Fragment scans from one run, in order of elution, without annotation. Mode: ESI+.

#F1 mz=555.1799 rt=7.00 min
371.101:100;223.063:82;355.070:48;225.044:33;299.064:33
372.105:32;285.009:28;297.082:25;281.050:20;267.001:19
373.102:16;224.061:14;357.067:13;286.011:13;283.033:13
226.047:13;300.063:12;356.068:12;207.030:12;282.054:12
301.052:11;227.023:11;242.281:10;265.016:7;299.033:6
287.003:6;268.001:6;167.057:5

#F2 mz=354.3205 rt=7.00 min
331.302:100;354.320:34;75.027:28;135.118:21;332.310:21
314.294:18;99.064:18;131.089:17;310.306:16;76.029:16
77.007:16;147.084:14;97.103:11;313.290:11;117.070:10
101.049:10;215.172:10;177.136:10;89.054:10;319.196:10
151.101:9;311.336:9;133.085:8;93.037:8;149.086:8
255.140:8;280.968:8;113.077:7

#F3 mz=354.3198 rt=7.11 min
331.304:100;354.321:61;313.290:42;332.302:38;99.062:16
349.318:13;81.072:12;131.090:11;113.076:9;97.047:8
149.098:8;299.162:7;295.283:7;314.290:7;189.138:6
335.276:6;338.309:6;230.150:5;77.005:5;101.038:5
239.232:5;251.186:5;332.254:5;350.325:5;176.093:5
127.150:4;115.054:4;257.233:4

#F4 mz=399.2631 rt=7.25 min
299.161:100;199.072:76;101.097:18;300.165:13;143.008:7
83.088:6;225.090:4;125.000:3;200.076:2

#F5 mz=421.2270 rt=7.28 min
421.232:100;195.121:12;377.320:5;321.150:4;407.332:4
223.113:4;221.050:4;127.113:3;146.981:3;322.138:3
196.137:3;107.072:2;89.057:2;313.200:2;321.103:2
103.083:2;120.966:2;193.980:2;322.112:2;178.115:2
247.062:2;133.083:2;194.129:2;115.073:2;288.944:2
332.200:2;419.397:1;153.166:1

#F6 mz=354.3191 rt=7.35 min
331.303:100;354.316:41;313.292:25;131.091:24;332.312:21
99.062:8;226.107:8;331.257:8;77.006:7;159.121:7
309.320:7;199.078:7;141.109:7;330.824:7;135.080:6
295.279:6;95.087:6;109.098:6;165.849:6;249.214:6
105.040:5;127.094:5;135.099:5;296.297:5;85.047:5
89.041:5;191.145:5;350.320:5

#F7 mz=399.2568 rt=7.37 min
299.163:100;199.073:71;101.096:49;300.164:22;143.008:7
200.076:5;243.092:5;301.161:3;225.092:2;83.084:2
98.982:2;140.902:2

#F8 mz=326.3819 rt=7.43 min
326.378:100;324.364:19;221.131:11;127.038:11;234.114:10
103.021:9;312.319:9;104.069:8;244.887:7;310.308:7
85.028:6;281.303:6;184.156:6;311.181:6;324.320:6
181.090:5;322.998:5

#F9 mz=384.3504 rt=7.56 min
338.341:100;339.344:44;303.299:9;253.210:9;321.322:9
83.087:8;114.093:7;223.169:7;132.992:7;164.036:7
151.144:7;87.047:6;128.104:6;241.155:6;304.307:6
337.232:6;368.337:6;109.086:6;197.122:6;382.313:6
313.266:5;149.127:5;289.037:5;143.126:5;239.107:5
145.101:4;170.157:4;348.079:4

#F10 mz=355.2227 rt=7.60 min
331.303:100;313.293:51;131.086:27;332.305:22;353.345:21
75.026:19;255.138:14;113.083:14;299.162:12;101.043:11
353.147:11;187.042:10;99.060:10;79.022:9;355.218:9
295.277:9;333.316:8;101.103:7;140.118:7;314.250:7
93.042:7;128.095:7;171.147:7;316.317:7;149.023:7
237.958:7;313.917:7;97.100:6

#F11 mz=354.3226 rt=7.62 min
354.321:100;331.305:78;313.289:48;332.308:38;131.088:29
255.138:26;75.027:20;117.074:19;199.080:18;77.006:17
99.067:17;113.079:17;314.295:11;311.320:11;295.280:11
97.102:10;232.168:10;135.082:10;221.139:10;313.190:9
334.217:9;112.950:8;127.143:8;237.218:7;301.268:7
336.292:7;160.033:7;218.197:7

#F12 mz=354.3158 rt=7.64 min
331.302:100;354.321:37;117.077:18;332.309:15;313.291:15
99.064:14;75.027:8;349.315:6;350.319:6;113.080:6
299.158:6;79.020:5;95.016:5;314.288:5;97.099:5
102.099:4;191.186:4;336.799:4;265.238:4;295.284:4
139.156:3;147.090:3;103.035:3;200.073:3;148.087:3
293.252:3;106.087:3;129.076:3

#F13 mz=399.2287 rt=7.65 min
299.162:100;199.073:69;101.096:29;300.162:9;200.077:6
243.105:6;143.010:5;83.085:5;301.162:4;125.000:3
98.984:3;225.089:3;102.101:2

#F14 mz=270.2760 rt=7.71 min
270.277:100;173.109:8;97.098:7;266.873:6;200.178:5
231.172:4;124.086:4

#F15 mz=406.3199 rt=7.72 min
360.324:100;89.062:53;283.252:47;397.734:45;375.038:42
386.363:41;188.101:38;391.345:36;109.068:35;206.051:33
390.334:32;329.199:30;391.182:28;195.121:26;302.883:24
167.001:23;392.361:23;362.332:22;391.311:19;171.089:17
177.093:17;263.729:17;292.835:17;328.115:15;349.171:15

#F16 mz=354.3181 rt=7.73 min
331.304:100;332.302:30;354.317:28;313.292:25;147.085:12
314.299:11;131.089:10;333.298:10;75.028:8;89.040:8
113.083:7;113.139:7;230.140:7;256.148:5;317.292:5
295.284:5;199.068:5;331.353:5;341.236:5;257.227:5
173.137:4;245.233:4;320.262:4;111.046:4;232.129:4
334.243:4;85.100:4;220.084:4

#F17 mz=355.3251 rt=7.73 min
331.300:100;313.295:28;332.305:27;314.291:20;349.324:16
99.063:13;295.276:12;101.098:12;335.734:9;113.079:9
103.062:8;85.103:8;353.279:7;161.109:7;353.355:7
117.990:7;141.109:6;319.160:6;353.237:6;125.139:6
247.053:6;101.057:5;307.744:5;328.817:5;324.888:5
117.087:5;303.275:5;295.226:5

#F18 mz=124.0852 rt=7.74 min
124.087:100;111.046:10

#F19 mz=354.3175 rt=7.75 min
331.302:100;354.314:64;313.288:36;117.071:32;115.073:26
99.061:24;332.312:23;85.048:22;131.090:21;75.026:19
77.007:19;147.087:17;333.310:15;113.078:14;89.043:13
261.197:11;314.289:11;350.322:11;99.112:11;195.211:10
268.824:9;255.141:9;101.043:9;158.964:9;221.229:9
112.120:8;226.202:8;301.259:8

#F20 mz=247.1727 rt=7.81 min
124.087:100;221.152:20;194.134:20;212.141:15;203.140:10
211.150:8;222.142:7;125.090:6;148.084:6;223.145:5
224.151:5;188.080:5;179.014:4;185.129:4;206.137:4
206.036:4;186.237:4;200.121:3;213.136:3;215.074:3
117.049:3;224.922:2

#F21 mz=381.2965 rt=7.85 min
381.300:100;363.306:15;338.339:13;99.114:7;111.118:7
89.061:6;333.252:6;203.127:6;308.933:6;97.099:6
207.108:6;266.158:5;351.190:5;135.115:5;185.992:5
355.199:5;88.047:5;139.094:5;87.042:5;94.030:5
84.042:4;153.124:4;199.054:4;268.918:4;378.785:4
123.117:4;202.057:4;229.220:4

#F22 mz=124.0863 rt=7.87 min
124.086:100;83.061:5

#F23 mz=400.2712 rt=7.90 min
299.162:100;199.073:67;101.096:19;300.165:16;143.011:6
200.077:6;83.085:4;125.001:3;98.982:3;201.076:2
225.090:2;243.102:2

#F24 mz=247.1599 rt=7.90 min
124.087:100;212.148:46;221.147:25;203.137:18;148.090:11
125.089:10;189.111:8;224.158:7;222.966:6;213.145:6
219.976:6;190.093:5;200.134:5;83.048:5;194.133:5
158.866:4;185.128:4;201.063:4;247.162:4;163.096:4
95.085:3;226.098:3

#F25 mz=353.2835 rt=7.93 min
331.300:100;313.293:27;332.303:24;77.006:23;117.076:21
97.047:18;99.063:18;113.079:18;295.290:17;101.043:16
147.082:14;148.083:13;349.318:11;95.088:10;349.254:10
314.292:10;101.098:9;75.026:9;85.103:9;107.055:9
118.072:8;197.076:8;199.074:8;331.108:8;161.128:8
125.079:7;78.004:7;137.136:7

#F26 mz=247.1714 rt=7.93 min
124.085:100;212.146:33;203.140:25;221.150:20;165.110:7
193.129:7;185.129:6;201.088:6;83.059:6;107.961:6
212.076:6;169.036:6;242.922:6;115.053:5;236.969:5
125.091:5;148.083:5;220.073:5;166.121:5;162.110:4
189.115:4;194.136:4;114.958:4;206.140:4;134.983:3
177.020:3

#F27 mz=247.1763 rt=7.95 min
124.087:100;221.150:47;212.142:34;203.141:22;125.091:12
165.114:10;214.143:9;206.135:6;189.133:6;222.149:6
203.119:6;123.077:5;189.111:5;144.093:5;239.156:5
127.030:5;215.148:5;152.988:5;198.127:5;199.121:5
173.153:4;194.132:4;220.161:4;166.119:4;83.060:4
86.096:4;148.066:4;214.208:4

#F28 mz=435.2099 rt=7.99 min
435.213:100;321.146:37;433.292:30;311.296:20;194.997:15
198.012:15;135.088:13;414.287:11;198.196:11;169.035:10
391.262:10;89.059:10;149.025:10;242.281:10;433.240:10
157.014:10;325.147:9;339.223:8;146.978:8;215.005:8
119.077:8;135.027:8;312.297:8;181.000:8;402.249:8
179.103:7;82.071:7;261.074:7

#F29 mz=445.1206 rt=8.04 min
399.252:100;443.333:27;443.281:16;299.162:14;429.092:10
443.191:9;199.073:9;117.093:7;412.245:6;313.194:6
360.016:6;407.739:6;317.173:6;199.045:6;279.146:6
428.261:6;429.230:6;400.239:6;175.125:6;201.078:5
323.129:5;337.309:5;166.060:5;427.308:5;336.200:5
177.119:5;185.117:5;278.213:5

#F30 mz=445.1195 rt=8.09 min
399.253:100;443.334:34;115.074:29;299.163:28;359.028:25
341.023:17;431.091:16;147.065:15;225.038:14;400.252:13
420.275:13;425.310:12;429.094:12;136.989:10;165.098:10
365.122:10;190.944:10;300.167:10;401.262:10;154.022:10
165.129:9;425.344:9;140.070:9;240.031:9;104.043:9
89.055:8;199.073:8;199.170:8

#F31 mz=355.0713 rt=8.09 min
331.303:100;353.355:31;117.073:29;332.304:27;285.004:27
313.298:19;353.276:16;353.169:16;355.071:15;227.131:15
131.089:14;121.069:13;349.315:13;129.071:12;353.231:12
89.062:10;161.097:10;200.780:10;75.029:10;97.048:10
282.215:9;77.008:9;101.044:9;147.090:9;295.289:9
153.111:8;77.024:8;95.084:8

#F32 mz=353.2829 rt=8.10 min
331.303:100;332.311:18;99.063:17;113.080:15;335.278:13
313.292:12;147.083:11;353.280:11;349.317:10;295.283:6
83.085:6;87.030:5;117.097:5;166.052:5;117.074:5
303.023:5;235.226:5;255.143:5;89.059:4;255.109:4
311.231:4;205.168:4;195.122:4;132.095:4;101.095:4
178.138:4;101.043:4;285.008:4

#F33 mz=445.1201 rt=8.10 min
399.249:100;299.167:58;429.088:21;342.995:19;443.330:19
359.027:18;400.253:18;83.085:15;117.085:13;300.158:12
147.067:11;199.074:11;207.030:11;125.004:11;271.209:10
330.015:10;226.049:9;144.076:9;225.042:9;169.158:8
399.169:8;427.292:8;103.037:7;203.091:7;242.280:7
325.308:7;145.120:7;153.089:7

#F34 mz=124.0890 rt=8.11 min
124.087:100;83.064:5;114.966:4

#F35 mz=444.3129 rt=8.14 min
399.252:100;299.165:24;400.248:18;199.072:13;117.095:13
143.009:12;225.049:11;430.099:9;137.106:9;427.304:8
150.052:8;442.350:8;417.241:7;145.126:6;103.035:6
256.000:6;207.038:6;258.226:6;345.001:6;429.085:6
146.932:6;200.127:6;91.055:5;115.077:5;388.280:5
311.132:5;138.978:5;359.028:5

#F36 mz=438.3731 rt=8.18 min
421.359:100;239.152:49;89.059:37;436.218:34;386.292:33
195.123:28;153.161:26;207.180:26;351.769:26;438.379:25
87.043:21;277.006:21;337.134:21;422.404:21;133.081:20
186.218:20;421.312:18;146.909:18;282.280:18;285.230:18
313.252:17;393.225:17;127.115:16;283.807:16;321.152:16
293.158:15;399.805:15;313.289:14

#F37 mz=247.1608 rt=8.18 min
124.087:100;212.145:64;221.150:37;203.138:33;194.135:18
100.973:12;206.138:11;162.905:9;169.013:9;197.120:8
214.818:8;176.122:8;233.089:7;148.082:7;180.121:7
185.831:6;212.854:6;228.108:6;117.973:6;126.047:5
148.995:5;165.086:5;223.070:5;199.783:4;225.079:4
228.238:3

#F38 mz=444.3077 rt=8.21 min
399.251:100;199.073:23;359.031:23;299.154:18;400.254:15
315.185:13;225.044:11;101.098:9;184.890:8;239.115:5
407.397:5;442.306:5;427.297:5;429.082:5;167.001:5
243.926:5;430.096:5;122.067:4;167.057:4;121.060:4
133.075:4;408.212:4;425.320:4;191.107:4;233.223:4
300.151:4;87.046:4;91.056:4

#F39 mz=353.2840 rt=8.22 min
331.301:100;131.087:21;199.076:21;117.072:12;349.305:8
332.301:8;295.285:7;351.221:7;194.200:6;85.063:6
113.076:6;114.137:6;147.074:6;135.077:6;288.942:5
86.060:5;162.033:5;261.258:5;333.316:5;175.136:5
337.306:5;89.059:5;220.152:5;283.033:5;331.227:5
335.263:5;127.148:4;314.295:4

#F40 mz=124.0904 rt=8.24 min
124.087:100;123.955:10;123.093:10

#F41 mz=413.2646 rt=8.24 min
115.077:100;413.266:57;366.381:21;397.291:21;271.159:19
313.142:18;350.277:15;299.164:13;156.987:11;411.228:11
123.120:11;300.885:9;367.381:9;119.084:9;311.308:9
152.150:8;213.052:8;357.146:8;379.321:8;155.166:8
293.287:8;171.140:8;199.076:8;243.097:8;247.207:8
343.265:8;362.294:8;397.227:8

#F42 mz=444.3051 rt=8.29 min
399.252:100;299.161:23;400.251:17;199.071:12;427.304:6
131.071:5;101.097:5;115.076:4;121.062:4;356.228:4
419.277:4;315.178:3;177.109:3;442.395:3;442.186:3
442.292:3;307.149:3;141.133:2;79.055:2;89.060:2
125.000:2;80.946:2;109.103:2;155.112:2;254.141:2
87.042:2;117.093:2;399.145:2

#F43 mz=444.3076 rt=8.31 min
399.249:100;299.161:22;400.250:19;199.073:7;115.072:6
425.320:5;83.088:4;166.997:4;173.058:4;99.081:4
442.308:4;419.280:4;133.086:3;98.984:3;437.308:3
400.208:3;113.133:3;145.121:3;318.987:3;358.780:3
427.318:3;442.268:3;121.066:2;359.215:2;347.309:2
134.088:2;428.310:2;143.012:2

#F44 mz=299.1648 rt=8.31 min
283.173:100;199.072:91;133.083:58;159.030:49;187.050:45
213.158:44;116.920:42;101.098:36;283.222:36;237.148:33
197.896:29;239.239:26;261.150:24;284.178:24

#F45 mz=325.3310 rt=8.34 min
282.281:100;233.121:89;263.194:78;281.297:74;284.302:65
323.294:63;129.105:61;323.346:61;289.052:52;204.126:50
260.871:50;305.242:50;82.947:48;117.087:48;161.138:48
243.230:48;179.100:46;255.025:46;283.282:43;87.042:39
227.102:39;268.120:39;279.080:37

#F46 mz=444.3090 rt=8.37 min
399.251:100;400.250:22;299.165:15;199.077:12;101.098:10
141.097:5;145.120:5;226.109:4;267.215:4;423.373:4
209.105:4;121.066:4;153.133:4;326.967:4;399.133:4
317.009:3;98.987:3;427.314:3;442.101:3;442.324:3
147.072:3;310.308:3;264.081:3;429.248:3;87.043:3
160.923:3;176.129:3;143.015:3

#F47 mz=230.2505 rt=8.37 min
230.250:100;184.887:9;182.111:8;195.903:5;125.131:5
160.990:5;99.058:4

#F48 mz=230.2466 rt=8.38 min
230.248:100;208.886:9;150.077:7;212.235:6

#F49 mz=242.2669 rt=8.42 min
85.102:100;123.119:30;148.021:28;86.104:25;161.944:24
238.918:21;130.161:18;196.121:17;78.997:15;183.073:14
186.223:14;203.877:14;190.873:13;219.967:12

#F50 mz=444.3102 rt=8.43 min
399.251:100;299.158:18;199.072:13;400.254:12;401.261:7
300.169:7;427.309:6;89.057:6;101.096:5;324.806:4
315.195:3;134.087:3;398.875:3;243.156:3;208.922:3
244.100:3;372.229:3;140.907:3;149.045:3;133.089:2
143.010:2;385.216:2;115.074:2;205.135:2;241.988:2
83.086:2;225.983:2;315.171:2

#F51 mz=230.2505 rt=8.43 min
230.249:100;142.156:9;83.022:8;150.077:8;173.085:6

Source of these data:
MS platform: maXis
Study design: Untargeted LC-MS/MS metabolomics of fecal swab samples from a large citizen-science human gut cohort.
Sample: run type: blank
Dataset: AmericanGut3K dataset
